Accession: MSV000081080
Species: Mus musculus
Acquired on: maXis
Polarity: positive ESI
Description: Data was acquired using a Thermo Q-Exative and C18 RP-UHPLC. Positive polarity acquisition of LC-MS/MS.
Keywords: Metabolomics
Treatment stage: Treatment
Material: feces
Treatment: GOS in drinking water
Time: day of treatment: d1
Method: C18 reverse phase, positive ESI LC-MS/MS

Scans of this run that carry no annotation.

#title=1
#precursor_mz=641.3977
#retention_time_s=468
mass, relative abundance
97.032, 47
117.090, 52
131.069, 69
155.013, 57
182.120, 57
201.074, 46
212.096, 47
213.102, 88
243.145, 49
260.904, 44
276.888, 51
277.214, 61
292.906, 46
296.729, 46
313.209, 50
331.219, 44
350.013, 49
363.201, 44
408.242, 46
429.268, 49
488.820, 45
522.308, 44
558.018, 45
577.376, 46
582.364, 60
590.906, 44
599.724, 49
605.388, 360
605.883, 358
606.385, 154
607.382, 67
613.409, 52
624.358, 52
639.346, 64
639.424, 116
641.398, 999

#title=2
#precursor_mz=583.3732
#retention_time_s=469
mass, relative abundance
113.131, 36
117.077, 32
134.087, 33
195.109, 35
198.982, 33
208.042, 33
217.082, 37
248.095, 34
291.210, 34
301.141, 96
301.198, 32
303.153, 40
314.693, 32
389.239, 50
393.069, 34
419.842, 35
429.290, 36
447.256, 62
469.745, 51
488.437, 35
496.306, 36
516.346, 34
526.587, 41
535.350, 32
539.138, 45
545.359, 35
545.851, 32
547.506, 35
549.844, 35
554.373, 67
554.874, 68
555.390, 32
558.370, 32
572.352, 36
581.580, 32
583.371, 999

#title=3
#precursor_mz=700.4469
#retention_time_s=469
mass, relative abundance
103.038, 49
103.076, 41
115.078, 43
117.092, 43
131.073, 56
150.092, 45
151.078, 39
154.172, 38
175.035, 34
175.132, 42
209.099, 34
226.963, 51
231.154, 37
275.115, 39
277.209, 42
305.261, 40
327.229, 68
337.241, 42
350.210, 39
359.203, 38
375.745, 48
379.922, 47
425.470, 46
546.911, 41
550.651, 46
569.412, 36
640.406, 47
640.727, 43
654.090, 40
664.400, 35
664.443, 66
671.439, 39
671.948, 54
697.547, 52
697.720, 36
700.447, 999

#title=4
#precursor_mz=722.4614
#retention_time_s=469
mass, relative abundance
103.037, 27
108.087, 22
115.075, 28
117.093, 26
119.088, 29
133.085, 24
160.141, 22
176.147, 23
177.111, 23
180.066, 25
185.010, 23
207.126, 23
251.192, 24
256.969, 22
265.185, 23
281.165, 23
329.171, 25
338.845, 22
377.856, 25
437.193, 35
453.234, 24
488.819, 23
504.328, 31
545.373, 24
562.323, 22
573.132, 22
623.721, 24
657.414, 23
661.513, 28
662.936, 26
663.490, 23
686.453, 50
693.464, 37
693.952, 40
694.448, 25
722.458, 999

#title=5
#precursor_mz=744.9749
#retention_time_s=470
mass, relative abundance
86.098, 51
103.062, 39
115.025, 37
134.094, 44
147.003, 37
175.114, 36
175.133, 35
202.101, 36
209.007, 35
219.122, 35
221.001, 46
280.153, 44
297.990, 41
301.228, 34
313.200, 43
336.285, 34
412.789, 41
447.220, 35
462.363, 34
469.198, 33
471.340, 52
533.521, 35
544.111, 33
548.111, 41
636.411, 35
645.364, 35
671.624, 40
677.438, 59
684.480, 38
715.480, 57
715.989, 77
728.289, 47
732.437, 40
741.458, 74
743.425, 33
744.976, 999

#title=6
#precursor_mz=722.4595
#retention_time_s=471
mass, relative abundance
102.096, 15
103.036, 15
108.088, 22
115.074, 35
117.088, 24
157.104, 16
157.123, 18
157.149, 17
166.136, 14
175.134, 21
197.113, 17
233.173, 48
277.146, 16
277.224, 23
319.137, 19
331.268, 14
359.162, 16
373.226, 22
377.173, 36
428.885, 14
435.216, 22
437.204, 15
445.293, 19
499.652, 17
499.803, 15
577.041, 14
588.757, 14
610.340, 15
614.378, 16
617.161, 17
661.460, 20
693.455, 32
693.562, 15
693.963, 27
694.462, 28
722.460, 999

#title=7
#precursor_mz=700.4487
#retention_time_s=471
mass, relative abundance
87.056, 11
108.087, 14
116.075, 11
117.091, 12
118.094, 12
131.071, 13
133.085, 12
157.126, 12
175.130, 19
186.123, 12
197.113, 14
224.100, 11
233.173, 14
262.189, 13
265.023, 11
270.897, 12
271.162, 11
276.144, 12
313.195, 11
327.226, 21
342.865, 12
372.254, 11
373.225, 15
378.329, 11
391.190, 13
422.838, 13
441.830, 11
628.382, 11
640.772, 14
671.448, 40
671.955, 17
696.403, 13
700.447, 999

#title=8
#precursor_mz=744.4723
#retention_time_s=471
mass, relative abundance
115.074, 27
116.072, 26
117.091, 72
133.085, 28
157.126, 32
164.918, 28
191.087, 25
202.101, 34
232.131, 26
257.217, 29
310.196, 26
348.898, 26
351.242, 25
357.318, 27
389.214, 30
427.844, 26
432.243, 25
453.828, 25
543.180, 26
594.715, 26
595.326, 32
650.424, 26
653.323, 30
660.767, 25
678.401, 25
708.420, 25
708.464, 33
708.919, 33
715.471, 39
715.966, 47
716.004, 45
720.478, 26
724.453, 26
741.493, 27
742.408, 26
744.470, 999

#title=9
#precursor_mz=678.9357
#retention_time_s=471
mass, relative abundance
81.070, 31
95.089, 33
99.079, 41
108.083, 52
109.102, 22
117.089, 31
152.055, 26
157.123, 42
175.133, 22
176.131, 26
215.146, 24
290.139, 25
312.122, 22
318.276, 23
342.132, 24
347.164, 58
351.245, 33
405.218, 24
406.256, 26
430.236, 22
441.746, 25
489.804, 25
503.753, 25
508.314, 22
521.322, 22
549.849, 24
567.775, 23
620.731, 23
627.914, 27
640.948, 24
642.915, 31
649.432, 82
649.928, 69
650.428, 27
677.148, 26
678.934, 999

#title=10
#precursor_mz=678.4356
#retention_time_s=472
mass, relative abundance
108.084, 12
117.090, 48
131.068, 11
146.108, 13
157.099, 11
165.102, 13
175.135, 19
186.123, 22
233.178, 13
255.734, 11
272.953, 11
291.159, 11
345.247, 12
351.251, 53
357.229, 13
368.265, 11
373.220, 11
391.247, 11
405.208, 14
517.322, 11
521.289, 13
531.860, 11
545.527, 11
561.197, 15
591.373, 19
603.424, 12
619.657, 11
621.395, 13
627.401, 12
642.479, 18
649.433, 35
649.930, 45
650.429, 17
666.226, 12
676.754, 12
678.434, 999

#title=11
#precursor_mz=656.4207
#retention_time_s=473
mass, relative abundance
99.078, 15
108.085, 30
115.071, 22
117.092, 26
147.068, 14
157.123, 14
175.020, 13
189.075, 14
191.136, 13
233.179, 13
272.148, 13
296.766, 13
325.237, 14
342.191, 13
352.263, 19
360.097, 14
378.333, 36
379.335, 17
389.254, 18
420.291, 17
476.798, 13
491.522, 13
596.057, 32
596.382, 13
604.680, 15
612.079, 14
616.795, 12
627.412, 47
627.915, 17
628.422, 20
638.022, 14
654.398, 14
656.420, 999

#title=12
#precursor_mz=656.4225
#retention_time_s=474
mass, relative abundance
99.079, 10
101.058, 10
103.038, 17
118.092, 12
125.099, 9
151.098, 12
157.124, 17
175.129, 13
210.198, 10
303.140, 13
327.025, 9
353.261, 9
361.183, 17
362.190, 12
378.331, 13
419.221, 21
421.216, 9
429.276, 13
453.240, 10
477.262, 12
505.331, 13
512.531, 11
535.318, 13
593.348, 9
596.042, 10
596.387, 10
607.054, 11
620.888, 10
626.928, 10
627.420, 25
627.921, 33
628.421, 14
651.401, 11
656.421, 999
